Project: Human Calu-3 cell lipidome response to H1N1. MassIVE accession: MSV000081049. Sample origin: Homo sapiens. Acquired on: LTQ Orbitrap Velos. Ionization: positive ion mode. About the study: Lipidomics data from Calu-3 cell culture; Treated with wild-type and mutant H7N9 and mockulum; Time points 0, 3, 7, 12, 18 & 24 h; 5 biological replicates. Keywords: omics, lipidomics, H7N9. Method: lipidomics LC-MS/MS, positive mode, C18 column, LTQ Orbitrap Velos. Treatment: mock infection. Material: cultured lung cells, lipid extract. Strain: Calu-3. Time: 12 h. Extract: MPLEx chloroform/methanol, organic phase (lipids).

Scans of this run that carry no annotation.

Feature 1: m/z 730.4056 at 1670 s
238.1587 19
266.1289 47
383.3290 15
468.3139 14
496.3511 46
524.3453 30
540.3721 22
674.3766 100
702.5110 72
712.2599 21

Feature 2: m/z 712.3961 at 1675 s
191.0079 6
203.1208 4
520.3010 4
522.3531 13
600.4261 8
628.4764 3
656.3479 33
684.5070 100
694.4260 8
695.2926 3

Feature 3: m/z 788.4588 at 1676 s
184.1035 100
603.5848 30
690.5488 12
702.9364 19
703.9072 11
706.7281 14
728.2542 16
729.6941 20
745.4008 13
770.6091 49

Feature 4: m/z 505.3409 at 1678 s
429.1251 10
445.1667 18
447.4096 10
459.4990 9
477.4601 11
487.3360 100
488.2819 99
489.1348 34
496.9440 67
499.9396 14

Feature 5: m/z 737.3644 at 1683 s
213.1246 1
215.1040 2
504.2091 5
532.2400 9
545.2490 11
680.2945 1
694.3452 100
722.3376 1
737.3572 7

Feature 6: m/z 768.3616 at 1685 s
146.9817 3
184.0730 36
199.1689 9
227.2000 7
546.2344 5
578.2253 13
670.4731 4
709.5115 4
725.3404 5
768.3586 100

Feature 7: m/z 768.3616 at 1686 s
227.1771 12
546.2571 74
562.0280 17
578.2772 35
670.5480 10
709.6046 100
710.4753 9
712.3696 10
725.3276 15
750.6082 13

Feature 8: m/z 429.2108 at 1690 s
98.9843 34
149.0448 2
208.9530 19
317.0850 8
318.9217 3
341.0178 3
359.0283 5
370.9628 3
371.9576 2
429.2100 100

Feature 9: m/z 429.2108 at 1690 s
208.8437 11
317.0811 9
318.8704 100
319.9962 1
340.9775 15
369.2039 1
370.9720 6
402.0559 4
411.2321 2

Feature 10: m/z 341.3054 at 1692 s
95.1019 16
97.1079 16
109.0719 17
111.1013 13
123.0416 14
137.1155 15
151.1640 6
249.1783 12
267.2225 53
285.2260 100

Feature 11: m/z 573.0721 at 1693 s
441.3123 19
488.2421 27
511.2629 33
513.3616 62
515.3892 33
516.8656 37
554.5248 57
555.4383 100
556.5034 41
564.2136 27

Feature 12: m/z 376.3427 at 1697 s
151.0580 58
216.0222 40
244.1527 57
257.2182 41
276.3357 28
288.0193 78
316.1421 100
320.3324 37
321.1954 46
358.3447 69

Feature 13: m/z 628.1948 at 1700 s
341.2124 42
518.9749 27
523.4087 37
542.9461 30
569.9911 38
598.1779 28
599.3278 30
609.7565 36
610.5414 100
612.9857 22

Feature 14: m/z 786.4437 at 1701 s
183.9649 100
462.2223 12
568.5414 14
681.6456 18
699.2117 21
727.5609 32
743.6437 15
750.2097 19
768.5607 56
769.6024 31

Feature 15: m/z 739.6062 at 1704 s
405.1909 65
455.1962 72
549.3127 100
641.5732 80
680.6012 96
695.1398 58
696.5310 53
703.4319 62
721.4718 67
722.4385 81

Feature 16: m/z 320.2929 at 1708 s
116.9681 7
123.0213 7
279.9617 8
302.2787 7
320.2923 100

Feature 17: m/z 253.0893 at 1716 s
169.1610 8
175.0511 16
177.0356 11
193.0146 37
195.0304 59
197.1152 6
211.0587 70
217.2692 17
235.0877 100
235.9666 8

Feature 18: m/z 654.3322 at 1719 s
398.2895 24
567.4478 19
568.5634 22
569.2427 28
596.5695 17
598.2554 32
618.4764 21
635.9022 22
636.6097 61
637.4181 100

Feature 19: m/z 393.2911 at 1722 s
113.1009 22
114.1512 13
261.1198 17
262.1897 38
263.2762 23
281.1291 16
333.0363 12
337.0933 16
375.2931 100
376.2861 17

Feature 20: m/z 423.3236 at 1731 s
363.3491 14
365.3111 9
367.3147 25
381.3293 6
387.2802 18
388.2235 6
391.3721 7
405.3444 100
406.3508 10
414.8733 39

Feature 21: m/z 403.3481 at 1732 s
175.0471 4
176.0703 4
201.1095 3
273.2364 4
357.3971 4
365.4156 6
366.2761 25
367.2855 57
384.3047 40
385.3237 100

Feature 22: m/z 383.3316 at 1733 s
171.0143 11
173.1566 12
215.1514 14
233.1861 19
257.1631 13
317.2444 19
354.1857 11
355.2602 11
365.3252 100
372.3803 14

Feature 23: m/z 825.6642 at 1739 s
423.3327 56
424.3169 100
425.3019 45
740.5168 2
766.6493 3
767.6110 2
769.4382 2
782.5809 2
807.4067 6
808.3230 4

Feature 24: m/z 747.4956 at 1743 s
184.0027 100
185.0730 8
219.1631 17
220.1670 18
221.1901 7
661.5906 12
703.2947 6
729.3164 14
729.9435 6
730.6108 8

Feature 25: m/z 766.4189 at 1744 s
133.0860 5
146.9825 4
184.0731 42
247.2050 3
291.2332 3
327.1717 3
548.2617 3
668.4728 33
707.4934 3
766.4183 100

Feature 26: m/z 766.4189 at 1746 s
431.2350 14
455.3308 13
548.3028 37
667.6168 23
668.5984 100
706.5820 11
707.5643 23
708.6189 10
748.4755 22
749.6293 65

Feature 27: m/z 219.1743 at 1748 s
89.0987 12
145.1401 52
156.1413 12
159.0529 16
163.1718 35
191.0691 15
192.1725 11
201.1426 100
202.2084 17
203.1588 18

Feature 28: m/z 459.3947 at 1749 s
339.1876 11
383.2627 9
399.2096 23
401.1290 16
403.2148 100
404.2330 17
415.1618 11
441.2227 57
442.2282 31
450.6777 12

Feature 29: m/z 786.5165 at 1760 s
184.0850 100
429.2919 8
628.2466 10
653.0067 9
678.5614 8
690.7351 8
727.5940 18
730.6171 21
750.4403 10
768.4800 25

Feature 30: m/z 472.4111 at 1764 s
387.0374 34
412.2275 35
413.3059 16
414.2890 46
416.3085 20
417.2807 16
426.4534 15
437.4124 15
454.4265 100
455.3504 92

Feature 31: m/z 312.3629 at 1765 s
109.1054 2
125.0798 2
222.1775 6
238.1684 4
239.2125 23
240.2184 100
256.2374 13
268.1553 3
294.2847 6
295.1925 2

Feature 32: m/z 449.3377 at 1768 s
242.9833 26
255.0469 39
371.2593 40
389.2013 15
391.1732 14
393.1415 100
417.2658 19
430.7117 15
431.4173 68
432.1760 16

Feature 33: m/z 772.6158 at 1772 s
184.0786 10
221.1694 3
341.4121 3
385.4644 3
503.4681 3
554.3519 3
713.5819 4
754.5034 6
755.6218 100
756.8425 3

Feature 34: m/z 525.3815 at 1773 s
104.1070 12
184.0734 18
239.0468 30
337.0247 13
355.9284 13
413.0535 14
465.1519 7
469.1169 100
470.1194 9
522.4294 7

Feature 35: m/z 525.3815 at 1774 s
465.2244 46
467.4379 17
468.5434 12
469.1551 100
470.1887 12
483.0969 9
489.4403 12
507.3377 73
508.4229 31
516.8901 18

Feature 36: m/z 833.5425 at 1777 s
552.4070 22
648.4524 18
686.5710 28
704.3761 100
742.5377 15
746.5741 22
759.7406 20
760.6116 29
815.4036 19
816.4482 28

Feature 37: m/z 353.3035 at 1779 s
149.0571 26
175.1031 33
204.1092 27
241.2486 26
295.2447 61
301.7083 47
309.9872 36
317.3506 37
335.3051 37
336.1376 100

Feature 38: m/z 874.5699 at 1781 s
590.2725 56
676.6396 33
689.7593 90
786.6337 23
787.4985 100
815.7815 24
816.5148 22
826.2908 27
856.5974 88
857.8640 31

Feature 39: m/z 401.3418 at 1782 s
270.1237 16
283.1467 94
289.8816 29
328.0641 13
341.2123 22
342.3467 18
365.1299 15
366.3661 87
383.3231 15
384.3638 100

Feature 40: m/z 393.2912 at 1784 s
97.8642 3
149.0231 97
150.0265 100
151.0280 36
167.0339 8
168.0371 6
169.0382 5
261.1391 3
273.9145 3
279.3051 3

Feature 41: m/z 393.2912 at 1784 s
113.1352 27
148.9713 58
150.0370 41
151.0669 33
168.0970 11
262.1248 18
263.1587 21
279.1234 15
280.1368 68
281.2061 100

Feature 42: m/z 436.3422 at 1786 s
98.9842 100
125.0001 65
149.0233 49
164.2096 10
171.1994 8
184.0731 67
210.9484 8
212.9221 7
212.9472 12
397.4083 8

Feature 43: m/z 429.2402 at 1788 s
98.9842 100
149.0452 4
159.0802 3
208.9529 45
318.9217 7
341.0168 5
359.0271 15
361.9620 3
370.9620 6
391.2783 3

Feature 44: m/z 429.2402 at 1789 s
98.9781 3
208.9159 12
317.3510 3
318.8727 100
319.7750 7
340.9922 14
369.2472 3
388.1729 4
402.0416 7
411.2387 14

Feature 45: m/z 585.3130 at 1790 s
301.0350 56
461.3763 100
462.3922 57
488.0539 31
525.2968 56
527.4691 28
542.3575 28
566.7117 76
567.4528 82
576.3083 44

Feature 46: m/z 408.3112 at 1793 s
257.1112 11
277.9472 7
310.3345 5
322.2759 7
324.2875 7
337.3179 8
348.3398 6
349.1462 10
391.2140 28
408.3072 100

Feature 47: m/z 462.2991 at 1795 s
120.9820 9
121.9775 3
137.0009 38
138.9927 13
148.9882 2
162.0087 90
163.0039 26
178.0273 100
179.0350 54
179.9952 2

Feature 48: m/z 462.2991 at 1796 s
121.1297 14
178.0256 24
178.9273 16
308.3424 66
338.1914 22
392.0397 20
402.4447 19
421.2822 100
444.5174 16
452.9757 11

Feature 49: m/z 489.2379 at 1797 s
263.1902 2
317.0648 1
377.2572 1
401.0552 1
445.4116 1
471.2500 4
485.3878 2
486.2554 4
487.2284 45
489.2344 100

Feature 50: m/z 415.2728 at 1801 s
171.0051 4
172.0085 3
173.0105 1
189.0155 8
190.0190 5
191.0206 1
301.1410 20
302.1444 47
303.1467 17
415.2722 100

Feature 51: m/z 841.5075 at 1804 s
581.5660 57
656.5822 14
743.5513 14
756.4489 14
781.5847 27
782.5590 100
783.6251 16
823.3329 91
823.9470 64
832.3667 15

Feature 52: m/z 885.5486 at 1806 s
125.0002 4
184.0731 100
185.0770 11
257.2260 3
267.2101 5
285.2203 9
286.9900 26
341.2480 15
341.3052 16
625.5164 6

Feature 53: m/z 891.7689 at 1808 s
491.2677 67
607.5565 63
717.6245 23
804.7233 27
831.8004 24
832.6073 64
847.6526 25
873.5157 100
874.6041 51
882.5538 51

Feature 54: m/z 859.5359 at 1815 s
184.0960 63
599.6402 47
661.5281 14
697.6161 14
747.4343 19
772.5284 15
799.8739 13
800.6337 26
827.7694 16
841.6573 100

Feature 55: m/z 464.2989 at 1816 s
122.9801 9
123.9757 3
138.9991 39
140.9909 14
162.0087 6
164.0068 91
165.0020 25
178.0276 5
180.0256 100
181.0334 55

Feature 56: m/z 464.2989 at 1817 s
138.9339 18
163.9418 33
177.9836 5
179.0115 7
179.9655 100
180.9266 9
406.2079 3
422.2951 4
446.4028 5
447.2672 3

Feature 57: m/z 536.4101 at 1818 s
180.9544 2
184.0851 1
240.0246 4
281.0096 7
416.2673 2
478.2297 1
503.0999 11
518.5090 11
519.1824 32
536.4026 100

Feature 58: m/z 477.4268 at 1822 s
383.1487 14
417.3668 21
419.3813 13
421.1943 34
433.1762 17
435.3045 32
436.3130 15
441.3617 19
459.4512 100
460.3826 58

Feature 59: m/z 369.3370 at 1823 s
147.0874 16
233.1888 12
243.2538 16
273.2672 13
281.0858 19
287.2711 14
309.0839 15
313.2073 24
327.0708 100
351.3021 45

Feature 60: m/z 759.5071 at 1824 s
177.0619 6
183.9647 12
203.1336 5
219.0798 100
475.2683 5
504.1799 4
605.6366 8
686.3857 11
741.7382 17
742.4725 48
